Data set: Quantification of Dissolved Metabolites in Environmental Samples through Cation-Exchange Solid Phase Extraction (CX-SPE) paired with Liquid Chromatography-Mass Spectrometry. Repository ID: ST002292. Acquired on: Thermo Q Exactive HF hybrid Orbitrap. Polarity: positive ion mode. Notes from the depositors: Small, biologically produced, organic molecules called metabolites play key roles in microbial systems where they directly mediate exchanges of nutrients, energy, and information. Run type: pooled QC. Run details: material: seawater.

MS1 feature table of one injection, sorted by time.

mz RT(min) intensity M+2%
283.166 1.53 3.2e4 -
145.097 1.53 2.2e4 -
255.159 1.54 1.0e5 -
272.186 1.54 6.9e4 -
438.180 1.54 3.7e4 -
316.191 1.54 3.3e4 -
358.163 1.54 3.3e4 -
261.149 1.54 3.2e4 -
292.223 1.54 3.1e4 -
119.086 1.54 3.0e4 -
247.166 1.54 3.0e4 -
315.218 1.54 3.0e4 -
110.080 1.54 2.8e4 -
277.155 1.54 2.7e4 -
342.171 1.54 2.5e4 -
126.086 1.54 2.4e4 -
337.184 1.54 2.2e4 -
252.123 1.54 1.9e4 -
219.102 1.56 4.5e4 -
251.991 1.56 3.9e4 -
277.084 1.56 3.8e4 -
273.148 1.56 3.5e4 -
416.175 1.58 3.6e4 -
284.222 1.58 2.5e4 -
312.160 1.58 2.3e4 -
101.060 1.59 9.6e4 -
314.211 1.59 9.0e4 -
239.128 1.59 7.9e4 -
322.051 1.59 7.8e4 -
339.621 1.59 6.4e4 -
327.207 1.59 5.0e4 -
195.138 1.59 3.9e4 -
608.103 1.59 3.5e4 -
221.154 1.59 3.2e4 -
239.164 1.59 3.2e4 -
171.138 1.59 3.2e4 -
185.154 1.59 3.1e4 -
191.164 1.59 3.0e4 -
156.102 1.59 2.6e4 -
388.212 1.59 2.5e4 -
259.148 1.61 7.3e4 -
191.128 1.61 6.6e4 -
656.253 1.61 5.6e4 -
284.186 1.61 5.6e4 -
313.143 1.61 4.7e4 -
247.133 1.61 4.3e4 -
217.122 1.61 4.0e4 -
326.254 1.61 3.5e4 -
259.133 1.61 3.4e4 -
292.191 1.61 3.4e4 -
286.180 1.61 3.3e4 -
286.202 1.61 3.2e4 -
322.165 1.61 3.2e4 -
278.175 1.61 3.1e4 -
236.082 1.61 3.0e4 -
334.202 1.61 2.7e4 -
157.123 1.61 2.6e4 -
261.112 1.61 2.6e4 -
260.150 1.61 2.6e4 -
275.128 1.61 2.6e4 -
158.154 1.62 1.1e5 -
309.227 1.62 1.0e5 -
140.011 1.62 8.2e4 -
233.154 1.62 6.6e4 -
206.154 1.62 6.1e4 -
127.016 1.62 4.7e4 -
250.180 1.62 4.4e4 -
239.110 1.62 4.2e4 -
314.175 1.62 4.2e4 -
235.154 1.62 3.9e4 -
225.149 1.62 3.9e4 -
308.186 1.62 3.7e4 -
269.117 1.62 3.7e4 -
202.144 1.62 3.7e4 -
258.170 1.62 3.1e4 -
112.095 1.62 2.9e4 -
205.086 1.62 2.9e4 -
297.160 1.62 2.9e4 -
216.160 1.62 2.9e4 -
264.196 1.62 2.8e4 -
288.181 1.62 2.7e4 -
244.177 1.62 2.2e4 -
407.051 1.62 2.2e4 -
137.096 1.62 2.1e4 -
211.170 1.62 2.0e4 -
155.047 1.64 9.8e4 -
257.234 1.64 8.0e4 -
241.132 1.64 4.8e4 -
280.212 1.64 4.2e4 -
290.175 1.64 2.9e4 -
245.118 1.64 2.8e4 -
288.217 1.64 2.8e4 -
113.060 1.65 8.9e4 -
224.186 1.65 7.9e4 -
181.122 1.65 4.8e4 -
234.134 1.65 4.2e4 -
172.170 1.65 3.4e4 -
173.081 1.65 3.3e4 -
109.065 1.65 2.8e4 -
294.207 1.67 4.1e4 -
171.102 1.67 3.4e4 -
227.107 1.67 2.4e4 -
217.107 1.68 1.2e5 -
225.196 1.68 8.7e4 -
252.217 1.68 5.5e4 -
115.076 1.68 5.5e4 -
192.138 1.68 5.4e4 -
105.034 1.68 4.4e4 -
188.128 1.68 3.4e4 -
111.081 1.68 3.4e4 -
121.102 1.68 2.9e4 -
262.165 1.68 2.5e4 -
174.113 1.70 1.1e5 -
240.196 1.70 9.9e4 -
149.060 1.70 9.2e4 -
83.086 1.70 7.9e4 -
167.107 1.70 7.3e4 -
322.122 1.70 7.1e4 -
228.069 1.70 6.9e4 -
205.123 1.70 6.7e4 -
224.201 1.70 6.3e4 -
296.243 1.70 5.0e4 -
219.138 1.70 4.6e4 -
280.191 1.70 4.6e4 -
169.123 1.70 3.5e4 -
288.160 1.70 3.4e4 -
195.102 1.70 3.0e4 -
371.092 1.70 2.7e4 -
197.117 1.70 2.5e4 -
185.115 1.71 1.2e5 -
101.097 1.71 1.2e5 -
564.359 1.71 5.3e4 -
232.170 1.71 4.4e4 -
204.087 1.71 4.3e4 -
173.165 1.71 4.3e4 -
211.097 1.71 4.0e4 -
197.100 1.71 3.6e4 -
193.123 1.71 2.9e4 -
292.155 1.71 2.8e4 -
256.155 1.71 2.3e4 -
250.144 1.73 5.1e4 -
274.201 1.73 4.3e4 -
246.149 1.73 3.3e4 -
179.118 1.73 3.0e4 -
105.070 1.73 2.9e4 -
191.107 1.74 1.0e5 -
520.334 1.74 9.8e4 -
230.175 1.74 6.8e4 -
248.128 1.74 4.0e4 -
318.191 1.74 4.0e4 -
136.112 1.74 3.9e4 -
248.165 1.74 3.8e4 -
342.080 1.74 3.7e4 -
227.164 1.74 3.6e4 -
332.186 1.74 2.9e4 -
130.123 1.76 1.1e5 -
318.170 1.76 8.9e4 -
222.149 1.76 8.3e4 -
289.249 1.76 6.9e4 -
183.102 1.76 6.5e4 -
322.186 1.76 6.3e4 -
220.133 1.76 5.7e4 -
270.191 1.76 5.5e4 -
253.165 1.76 4.8e4 -
87.045 1.76 4.6e4 -
246.170 1.76 4.4e4 -
238.180 1.76 4.3e4 -
211.079 1.76 4.1e4 -
123.117 1.76 4.0e4 -
204.102 1.76 4.0e4 -
302.306 1.76 3.9e4 -
211.133 1.76 3.8e4 -
237.170 1.76 3.8e4 -
131.163 1.76 3.4e4 -
274.144 1.76 3.3e4 -
145.134 1.76 3.1e4 -
151.112 1.76 3.1e4 -
421.233 1.76 3.0e4 -
282.207 1.76 3.0e4 -
298.144 1.76 2.9e4 -
150.128 1.76 2.7e4 -
131.107 1.76 2.5e4 -
189.091 1.76 2.4e4 -
320.171 1.76 2.3e4 -
214.180 1.78 1.1e5 -
302.244 1.78 8.1e4 -
109.102 1.78 7.2e4 -
370.963 1.78 5.3e4 -
209.100 1.78 4.5e4 -
445.383 1.78 4.2e4 -
202.123 1.78 4.2e4 -
230.085 1.78 4.1e4 -
208.170 1.78 4.0e4 -
345.181 1.78 3.6e4 -
235.075 1.78 3.4e4 -
177.128 1.78 3.1e4 -
172.146 1.78 3.0e4 -
124.112 1.78 3.0e4 -
161.096 1.78 2.9e4 -
91.051 1.78 2.7e4 -
